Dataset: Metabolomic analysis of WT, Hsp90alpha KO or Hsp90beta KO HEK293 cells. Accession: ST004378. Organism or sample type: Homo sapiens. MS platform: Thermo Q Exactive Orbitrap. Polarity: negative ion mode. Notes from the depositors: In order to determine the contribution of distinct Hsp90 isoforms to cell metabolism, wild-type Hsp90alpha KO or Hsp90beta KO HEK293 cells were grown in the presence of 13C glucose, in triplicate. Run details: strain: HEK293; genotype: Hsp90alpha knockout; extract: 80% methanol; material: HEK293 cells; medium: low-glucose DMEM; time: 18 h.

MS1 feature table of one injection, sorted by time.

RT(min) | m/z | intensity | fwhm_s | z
13.76 | 456.689 | 4.8e4 | 14 | -
13.76 | 272.089 | 4.2e4 | 16 | -
13.76 | 96.973 | 4.0e4 | 35 | -
13.78 | 633.133 | 3.8e5 | 21 | 1
13.78 | 202.072 | 1.7e5 | 21 | -
13.78 | 190.036 | 1.7e5 | 14 | -
13.78 | 228.051 | 1.4e5 | 23 | -
13.78 | 304.061 | 4.5e4 | 16 | -
13.78 | 130.015 | 4.3e4 | 259 | -
13.78 | 317.099 | 3.5e4 | 13 | -
13.80 | 278.099 | 9.6e4 | 28 | -
13.80 | 374.555 | 5.6e4 | 23 | -
13.80 | 91.030 | 4.4e4 | 28 | -
13.80 | 163.004 | 3.4e4 | 28 | -
13.82 | 177.031 | 3.4e4 | 23 | -
13.82 | 830.097 | 3.4e4 | 13 | -
13.84 | 325.072 | 5.0e4 | 9 | -
13.86 | 156.982 | 4.4e5 | 14 | -
13.86 | 154.975 | 2.0e5 | 13 | -
13.86 | 435.065 | 2.0e5 | 13 | 1
13.86 | 254.959 | 1.1e5 | 15 | -
13.86 | 404.053 | 1.1e5 | 47 | -
13.86 | 190.000 | 6.7e4 | 19 | -
13.86 | 800.162 | 5.6e4 | 14 | -
13.86 | 306.024 | 4.4e4 | 13 | -
13.86 | 753.099 | 4.2e4 | 20 | -
13.86 | 252.952 | 4.0e4 | 6 | -
13.86 | 851.080 | 3.6e4 | 16 | -
13.88 | 345.985 | 1.7e5 | 10 | -
13.88 | 328.081 | 1.5e5 | 15 | -
13.88 | 149.009 | 1.0e5 | 14 | -
13.88 | 432.055 | 9.4e4 | 13 | -
13.88 | 423.066 | 6.2e4 | 20 | -
13.88 | 342.975 | 5.9e4 | 11 | -
13.88 | 169.026 | 4.5e4 | 260 | -
13.88 | 393.073 | 4.0e4 | 13 | -
13.88 | 284.979 | 3.5e4 | 9 | -
13.90 | 373.989 | 4.4e5 | 11 | 1
13.90 | 287.921 | 1.5e5 | 16 | -
13.90 | 370.979 | 9.7e4 | 10 | -
13.90 | 343.978 | 7.6e4 | 10 | -
13.90 | 344.039 | 7.6e4 | 28 | -
13.90 | 383.950 | 7.5e4 | 14 | -
13.90 | 284.911 | 6.2e4 | 15 | -
13.90 | 145.026 | 3.3e4 | 16 | -
13.92 | 282.963 | 2.8e5 | 16 | -
13.92 | 307.955 | 8.3e4 | 18 | -
13.92 | 130.061 | 8.2e4 | 14 | -
13.92 | 209.978 | 6.9e4 | 18 | -
13.95 | 405.931 | 6.9e4 | 13 | -
13.95 | 119.039 | 4.8e4 | 13 | -
13.95 | 87.045 | 4.6e4 | 261 | -
13.95 | 503.909 | 3.3e4 | 6 | -
13.99 | 236.024 | 2.4e5 | 14 | -
13.99 | 465.982 | 1.3e5 | 18 | -
13.99 | 219.563 | 1.2e5 | 16 | -
13.99 | 440.133 | 4.0e4 | 14 | -
13.99 | 280.036 | 3.8e4 | 38 | -
14.01 | 195.008 | 4.4e5 | 15 | 1
14.01 | 461.073 | 1.3e5 | 13 | -
14.01 | 209.030 | 8.6e4 | 19 | -
14.01 | 459.066 | 6.0e4 | 13 | -
14.03 | 588.078 | 1.2e5 | 14 | -
14.03 | 593.095 | 6.5e4 | 16 | -
14.03 | 156.925 | 4.0e4 | 37 | -
14.03 | 163.051 | 3.5e4 | 47 | -
14.03 | 169.098 | 3.4e4 | 28 | -
14.05 | 86.738 | 5.0e4 | 10 | -
14.05 | 500.987 | 5.0e4 | 19 | -
14.05 | 543.002 | 4.9e4 | 16 | -
14.05 | 131.046 | 4.0e4 | 61 | -
14.05 | 119.054 | 3.9e4 | 38 | -
14.05 | 640.984 | 3.8e4 | 14 | -
14.05 | 108.046 | 3.8e4 | 29 | -
14.05 | 443.016 | 3.4e4 | 9 | -
14.07 | 325.065 | 3.5e5 | 13 | 1
14.07 | 423.043 | 3.1e5 | 14 | 1
14.07 | 400.067 | 1.4e5 | 16 | -
14.07 | 619.002 | 8.4e4 | 14 | -
14.07 | 373.066 | 6.4e4 | 14 | -
14.07 | 599.115 | 5.0e4 | 13 | -
14.07 | 75.773 | 4.6e4 | 10 | -
14.07 | 119.039 | 4.3e4 | 20 | -
14.07 | 318.094 | 4.1e4 | 18 | -
14.07 | 727.143 | 3.8e4 | 8 | -
14.07 | 306.999 | 3.8e4 | 9 | -
14.09 | 521.020 | 2.2e5 | 14 | 1
14.09 | 607.177 | 1.7e5 | 11 | 1
14.09 | 403.009 | 1.4e5 | 14 | -
14.09 | 594.098 | 9.1e4 | 16 | -
14.09 | 165.041 | 5.0e4 | 181 | -
14.09 | 461.027 | 4.3e4 | 14 | -
14.09 | 499.038 | 4.3e4 | 13 | -
14.09 | 629.162 | 4.1e4 | 9 | -
14.14 | 314.906 | 2.9e5 | 30 | -
14.14 | 198.918 | 1.1e5 | 34 | -
14.14 | 260.976 | 8.4e4 | 27 | -
14.14 | 198.959 | 4.9e4 | 52 | -
14.14 | 308.058 | 3.4e4 | 27 | -
14.16 | 158.127 | 5.1e4 | 282 | -
